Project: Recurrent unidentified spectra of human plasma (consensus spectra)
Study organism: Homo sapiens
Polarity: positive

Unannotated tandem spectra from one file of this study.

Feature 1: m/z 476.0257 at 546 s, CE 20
70.029 4, 86.096 4, 120.081 4, 129.102 3
312.116 2, 396.069 100, 397.072 15, 414.079 82
415.082 13, 436.037 14, 476.027 4

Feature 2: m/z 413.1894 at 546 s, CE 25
154.086 2, 172.096 1, 285.142 2, 301.141 1
413.189 100

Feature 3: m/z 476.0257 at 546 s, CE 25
70.029 4, 84.081 2, 86.096 5, 110.071 3
120.081 5, 129.102 6, 175.119 2, 312.116 4
396.069 100, 397.072 16, 414.079 79, 415.082 12
436.037 10

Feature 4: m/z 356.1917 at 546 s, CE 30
57.070 5, 59.049 4, 69.070 4, 70.065 4
71.086 3, 72.081 100, 73.084 4, 80.948 5
81.070 5, 84.960 4, 86.096 3, 87.044 4
89.060 7, 90.091 24, 90.977 14, 91.057 5
95.086 7, 103.039 28, 103.075 7, 110.071 3
133.086 3, 180.066 5, 203.903 10, 215.128 3
220.906 7, 220.935 5, 221.913 11, 238.916 7
260.934 5, 264.932 8, 282.942 6, 297.092 7
298.096 11, 309.901 7, 311.294 32, 323.080 4

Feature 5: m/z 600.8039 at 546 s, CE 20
110.072 20, 138.066 4, 212.103 3, 223.156 18
251.150 76, 252.154 6, 288.203 7, 304.177 14
322.187 31, 323.191 4, 341.146 9, 417.246 3
470.187 7, 600.803 100

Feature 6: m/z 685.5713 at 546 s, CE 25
70.062 83, 74.057 9, 87.052 8, 106.047 17
115.083 6, 129.099 9, 183.146 7, 203.100 34
231.095 39, 416.194 32, 416.696 9, 447.202 6
450.723 9, 455.714 16, 456.208 29, 456.710 6
464.721 74, 465.222 33, 465.723 8, 498.756 8
507.265 55, 507.767 30, 508.267 8, 512.257 7
521.263 14, 533.935 7, 566.920 29, 567.254 26
567.589 11, 628.048 6, 628.299 7, 681.069 13
681.317 19, 681.567 8, 682.066 6, 685.570 100

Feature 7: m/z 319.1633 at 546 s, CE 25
70.029 3, 72.081 30, 84.045 13, 84.081 13
88.039 34, 98.024 2, 102.055 12, 118.086 10
120.081 10, 129.102 100, 130.050 2, 130.106 5
147.113 3, 157.061 4, 167.045 2, 172.061 4
181.061 22, 185.056 2, 199.072 11, 200.055 3
202.121 13, 217.082 39, 218.086 3, 229.155 4
231.149 4, 245.077 7, 246.181 24, 247.185 2
269.092 3, 276.171 18, 277.174 2, 280.147 2
294.181 5, 311.103 8

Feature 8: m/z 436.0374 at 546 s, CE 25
87.979 1, 89.060 2, 125.936 3, 155.070 2
163.133 1, 288.006 5, 310.101 8, 311.105 2
312.117 3, 316.106 7, 333.090 56, 334.094 8
356.080 28, 357.083 3, 372.075 46, 373.078 6
396.069 17, 414.079 12, 436.037 100

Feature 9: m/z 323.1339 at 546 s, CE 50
55.054 10, 56.965 90, 57.070 8, 62.982 100
67.054 8, 69.070 9, 70.065 13, 80.948 19
81.070 12, 84.081 12, 84.960 53, 86.096 11
91.054 10, 93.070 8, 95.085 10, 98.975 10
102.970 16, 116.992 23, 117.003 51, 119.001 15
120.081 19, 120.981 10, 134.096 10, 134.996 14
137.012 13, 146.060 10, 163.028 31, 165.100 18
176.017 14, 176.066 16, 176.938 14, 178.229 10
181.038 14, 189.025 15, 207.054 22, 232.079 11

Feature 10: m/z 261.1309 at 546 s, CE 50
55.054 7, 55.935 9, 56.965 100, 57.070 4
58.961 4, 67.054 6, 70.065 6, 79.054 7
81.070 6, 84.960 50, 91.054 22, 93.057 6
93.070 6, 95.085 4, 102.970 12, 105.070 6
106.065 4, 111.892 5, 119.086 5, 120.081 6
120.981 8, 129.902 11, 134.012 6, 147.913 10
148.943 4, 160.028 9, 161.031 4, 165.923 20
183.934 12, 193.919 5, 200.143 9, 210.044 8
212.059 6, 212.143 15, 230.154 4, 261.131 18

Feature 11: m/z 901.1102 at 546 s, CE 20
70.061 2, 80.943 3, 82.940 1, 178.225 1
217.078 2, 231.094 3, 313.184 2, 363.147 2
464.719 2, 491.207 1, 507.264 3, 507.766 2
589.246 2, 619.304 2, 804.077 2, 804.410 2
824.748 2, 830.907 2, 848.941 1, 849.443 1
866.094 4, 866.429 4, 895.107 2, 895.440 2
895.774 3, 896.106 2, 901.110 100

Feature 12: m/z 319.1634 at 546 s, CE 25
70.029 3, 72.081 30, 84.045 13, 84.081 13
88.039 35, 98.024 3, 102.055 11, 118.086 9
120.081 11, 129.102 100, 130.050 2, 130.106 5
147.113 4, 154.050 2, 157.061 4, 167.045 2
172.061 4, 181.061 22, 185.056 3, 199.072 10
200.056 3, 202.121 10, 217.082 38, 218.086 3
229.155 4, 231.149 4, 245.077 7, 246.181 25
247.185 2, 269.092 3, 276.171 17, 277.174 2
294.181 5, 311.103 8

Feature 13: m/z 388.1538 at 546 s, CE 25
148.051 1, 176.082 36, 177.085 2, 184.034 2
280.813 1, 321.840 1, 347.819 4, 365.829 3
388.154 100

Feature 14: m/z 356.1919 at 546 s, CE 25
71.086 4, 72.081 100, 80.948 7, 83.086 4
89.060 6, 90.091 19, 90.977 16, 91.057 6
95.085 4, 103.039 37, 103.075 13, 110.071 4
133.086 6, 147.065 5, 163.096 5, 180.065 9
191.091 7, 203.903 10, 215.127 6, 220.906 9
220.934 10, 221.913 13, 235.118 5, 238.916 7
260.933 4, 264.932 6, 265.129 11, 282.942 6
292.927 7, 297.092 4, 298.096 4, 309.901 8
310.282 4, 311.294 33, 323.081 4, 333.852 8

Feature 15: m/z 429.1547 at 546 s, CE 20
81.070 2, 154.086 4, 171.113 3, 172.097 8
215.139 3, 284.178 1, 355.117 5, 356.734 3
359.028 1, 369.351 2, 383.330 2, 429.154 100

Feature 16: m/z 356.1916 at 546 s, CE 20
72.081 100, 80.948 10, 89.060 11, 90.091 13
90.977 22, 103.039 56, 103.075 20, 133.086 12
147.065 12, 180.066 20, 191.091 25, 203.903 16
215.128 15, 220.906 10, 220.935 29, 221.913 16
235.118 11, 238.916 9, 247.929 10, 265.128 88
265.940 10, 288.922 7, 292.926 29, 304.986 8
309.901 19, 310.900 11, 310.936 20, 311.134 30
311.295 25, 314.944 8, 315.054 20, 319.224 8
332.809 7, 332.918 9, 333.852 17, 356.191 45

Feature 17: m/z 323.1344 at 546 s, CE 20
62.982 13, 80.948 3, 120.081 1, 132.102 1
135.003 4, 149.018 1, 158.996 1, 160.043 1
164.070 1, 178.229 1, 210.998 2, 216.955 1
228.914 1, 232.079 3, 232.929 1, 254.932 1
265.023 1, 276.932 1, 277.096 13, 278.100 1
282.222 1, 282.905 1, 294.874 1, 294.894 1
323.134 100

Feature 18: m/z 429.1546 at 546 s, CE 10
282.904 2, 429.154 100

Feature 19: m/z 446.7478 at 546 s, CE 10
72.081 3, 86.097 4, 118.086 9, 199.180 20
227.176 38, 228.178 4, 429.203 1, 446.748 100

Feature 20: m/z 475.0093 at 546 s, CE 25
70.028 11, 86.096 14, 101.070 2, 110.070 3
120.080 15, 129.102 11, 145.060 7, 157.133 5
173.055 7, 175.118 5, 177.101 4, 322.661 14
323.162 5, 327.653 3, 336.658 18, 337.160 6
358.180 7, 372.177 12, 372.678 5, 400.728 3
428.719 2, 431.997 4, 432.247 3, 446.252 22
446.503 21, 446.754 10, 447.004 2, 454.928 2
457.270 10, 457.771 4, 470.507 20, 470.755 35
471.005 28, 471.255 13, 471.505 4, 475.009 100

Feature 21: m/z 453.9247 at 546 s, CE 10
60.044 1, 106.049 3, 173.128 27, 174.132 2
201.123 27, 202.127 2, 413.266 5, 447.921 7
448.252 10, 448.919 2, 453.924 100

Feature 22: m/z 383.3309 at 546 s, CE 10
360.249 1, 383.331 100

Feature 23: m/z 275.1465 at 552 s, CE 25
196.112 1, 208.005 1, 210.950 1, 226.894 1
234.021 2, 275.147 100

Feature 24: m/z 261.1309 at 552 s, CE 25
237.908 1, 261.131 100

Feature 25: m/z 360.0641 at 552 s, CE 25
86.096 3, 157.990 3, 184.073 3, 200.139 7
208.005 5, 232.042 14, 233.024 2, 234.021 65
235.024 4, 251.047 5, 259.075 4, 274.039 2
275.047 56, 276.007 6, 276.051 5, 276.954 2
277.086 4, 293.058 100, 294.061 9, 317.034 3
337.205 2

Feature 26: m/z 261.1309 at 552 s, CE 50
55.054 9, 55.934 10, 56.965 100, 57.070 5
67.054 8, 69.070 5, 70.065 7, 72.081 5
79.054 8, 81.070 8, 84.081 7, 84.960 73
86.096 12, 91.054 17, 93.057 12, 93.070 8
95.085 5, 102.970 14, 103.054 5, 105.070 7
106.065 7, 111.892 12, 116.985 5, 120.081 21
120.981 6, 121.017 5, 129.902 19, 130.933 5
147.913 17, 150.977 5, 165.923 20, 175.908 6
183.934 5, 189.969 7, 204.901 4, 261.131 24

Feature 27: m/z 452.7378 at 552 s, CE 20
84.045 62, 85.048 2, 86.097 29, 101.071 45
102.055 38, 129.066 6, 130.050 26, 141.066 5
148.061 69, 149.064 3, 197.129 100, 198.132 10
215.139 18, 225.124 31, 226.127 3, 241.082 18
242.085 2, 242.150 6, 243.134 4, 258.109 9
259.093 8, 325.187 3, 353.182 27, 354.186 4
383.448 2, 425.228 11, 430.903 5, 431.231 13
431.900 2, 435.221 4, 435.471 4

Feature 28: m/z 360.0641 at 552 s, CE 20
200.139 3, 232.042 3, 234.021 20, 275.048 54
276.007 4, 276.051 4, 293.058 100, 294.061 8
317.034 4, 319.038 2

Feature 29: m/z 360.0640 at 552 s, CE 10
228.134 3, 275.047 60, 276.051 5, 293.058 100
294.061 9, 307.037 2, 316.074 9, 319.037 8
337.048 23, 338.051 2, 360.065 8

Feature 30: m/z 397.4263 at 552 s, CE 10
88.039 2, 185.055 2, 203.066 3, 231.061 5
271.154 1, 333.829 1, 356.075 1, 370.839 1
376.844 3, 377.178 1, 378.165 1, 378.415 1
388.420 1, 388.668 3, 388.917 2, 392.923 6
393.174 4, 393.424 3, 393.674 1, 397.426 100

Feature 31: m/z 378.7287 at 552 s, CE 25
153.102 3, 154.086 31, 171.113 44, 172.097 32
184.120 11, 189.123 9, 196.145 3, 214.155 7
221.139 65, 228.123 3, 245.150 35, 246.153 3
269.227 2, 271.165 5, 287.237 5, 297.186 7
305.700 7, 306.191 100, 306.694 28, 307.195 4
314.705 11, 367.234 15, 369.723 9, 378.729 5

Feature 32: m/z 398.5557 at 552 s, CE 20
60.044 3, 70.065 30, 84.045 15, 84.081 6
86.097 22, 101.071 7, 102.055 3, 104.107 14
110.071 2, 116.071 100, 117.074 5, 129.066 2
129.102 6, 166.061 3, 171.113 3, 184.073 8
203.103 8, 223.156 2, 233.145 7, 234.124 3
240.135 2, 251.150 16, 335.116 21, 353.127 35
380.193 13, 381.196 2

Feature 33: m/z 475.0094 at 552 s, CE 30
70.029 54, 70.065 10, 84.044 17, 84.081 27
86.096 93, 101.071 17, 110.071 39, 120.081 100
129.102 92, 145.061 32, 157.133 19, 173.055 23
175.119 43, 177.102 35, 225.098 20, 242.150 11
265.148 10, 274.118 11, 296.136 11, 314.148 12
322.661 37, 323.162 10, 325.198 9, 327.654 12
336.658 33, 337.160 12, 358.179 17, 372.177 13
400.728 9, 416.262 9, 446.253 16, 446.503 14
454.929 13, 457.270 25, 470.757 12, 471.007 10

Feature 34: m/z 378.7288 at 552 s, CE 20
154.086 11, 171.113 38, 172.097 19, 184.120 2
189.123 12, 221.139 36, 245.150 19, 287.237 5
305.700 8, 306.192 100, 306.694 30, 307.194 4
314.705 16, 315.197 3, 367.234 4, 369.723 40
370.225 16, 378.728 61

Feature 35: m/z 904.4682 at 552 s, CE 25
101.071 10, 110.072 6, 215.139 7, 225.124 4
242.150 8, 258.109 10, 259.093 7, 267.109 6
276.119 11, 353.182 8, 371.193 6, 380.193 4
389.203 5, 518.246 4, 645.849 11, 646.350 7
654.855 4, 655.304 13, 656.308 3, 701.365 5
701.864 3, 710.371 13, 710.872 9, 752.915 4
757.907 4, 758.406 3, 766.913 16, 767.414 11
768.388 3, 822.433 3, 830.942 11, 831.443 9
895.463 10, 895.961 13, 896.460 7, 904.468 100

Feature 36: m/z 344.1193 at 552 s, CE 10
116.070 1, 287.098 1, 327.201 3, 344.119 100

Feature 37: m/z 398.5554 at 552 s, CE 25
60.045 4, 70.065 47, 84.045 20, 84.081 11
86.097 37, 101.071 8, 102.055 4, 104.107 23
110.071 7, 116.071 100, 117.074 5, 129.066 3
129.102 12, 153.102 3, 166.061 6, 171.113 8
184.073 20, 203.103 8, 223.156 5, 233.145 4
234.124 6, 240.134 4, 241.002 2, 251.150 29
252.154 3, 267.109 3, 335.116 24, 353.127 42
371.229 2, 380.193 22, 381.196 4

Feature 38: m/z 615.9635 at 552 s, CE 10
609.958 1, 615.963 100

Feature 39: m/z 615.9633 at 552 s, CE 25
84.045 13, 86.097 13, 101.071 26, 102.055 16
148.061 5, 197.129 25, 215.139 100, 216.143 9
225.124 17, 242.150 5, 243.134 19, 258.108 9
259.092 4, 353.182 11, 371.193 3, 535.255 4
560.943 3, 561.276 5, 566.945 11, 567.281 10
567.615 4, 572.951 10, 573.283 8, 603.957 4
604.287 9, 604.620 5, 609.960 66, 610.294 56
610.628 25, 610.962 7, 615.964 65

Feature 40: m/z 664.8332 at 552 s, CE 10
567.176 2, 664.833 100
